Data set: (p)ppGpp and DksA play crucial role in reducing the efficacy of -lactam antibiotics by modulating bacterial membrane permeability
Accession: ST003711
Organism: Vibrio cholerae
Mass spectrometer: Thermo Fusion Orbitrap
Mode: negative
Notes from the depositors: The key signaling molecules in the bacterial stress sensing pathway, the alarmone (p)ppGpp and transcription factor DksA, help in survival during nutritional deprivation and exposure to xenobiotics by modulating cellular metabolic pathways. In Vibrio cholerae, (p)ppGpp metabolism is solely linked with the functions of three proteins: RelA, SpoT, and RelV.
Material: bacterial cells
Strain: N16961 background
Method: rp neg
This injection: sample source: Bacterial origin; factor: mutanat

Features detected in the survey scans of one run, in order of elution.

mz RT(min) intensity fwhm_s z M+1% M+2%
205.9233 0.05 3.2e4 10 - - -
105.9357 0.05 2.1e4 8 - - -
92.9198 0.05 1.6e4 13 - - -
417.8547 0.05 1.5e4 20 - - -
424.8184 0.08 1.3e4 18 - - -
212.8847 0.11 2.5e4 20 - - -
122.8940 0.11 1.4e4 17 - - -
307.8669 0.11 3.8e3 9 - - -
384.8624 0.14 5.2e3 16 - - -
142.9750 0.14 3.4e3 16 - - -
489.8239 0.17 1.1e4 18 - - -
462.8785 0.17 5.2e3 19 - - -
149.0243 0.17 4.6e3 14 - - -
73.0293 0.17 3.7e3 23 - - -
182.9546 0.17 3.4e3 11 - - -
644.7233 0.17 2.8e3 9 - - -
233.9358 0.20 6.7e3 27 - - -
196.9439 0.20 6.0e3 18 - - -
456.8615 0.20 3.9e3 18 - - -
171.1026 0.20 3.4e3 19 - - -
492.8206 0.20 2.8e3 9 - - -
557.8116 0.23 4.6e3 16 - - -
330.8269 0.23 4.2e3 7 - - -
519.7793 0.23 3.6e3 11 - - -
74.0245 0.23 2.7e3 16 - - -
271.9244 0.26 3.4e3 18 - - -
90.9523 0.26 2.9e3 21 - - -
229.9373 0.29 1.5e4 33 - - -
163.0400 0.29 5.5e3 21 - - -
257.9549 0.29 3.9e3 16 - - -
165.9089 0.29 3.6e3 19 - - -
108.9354 0.29 3.6e3 11 - - -
620.7645 0.29 2.7e3 11 - - -
136.8630 0.32 3.3e4 21 - - -
300.9193 0.32 5.4e3 28 - - -
163.8819 0.32 4.0e3 14 - - -
177.0404 0.32 3.6e3 23 - - -
98.9066 0.32 3.4e3 9 - - -
232.7640 0.35 8.3e3 12 - - -
220.1470 0.35 8.1e3 27 - - -
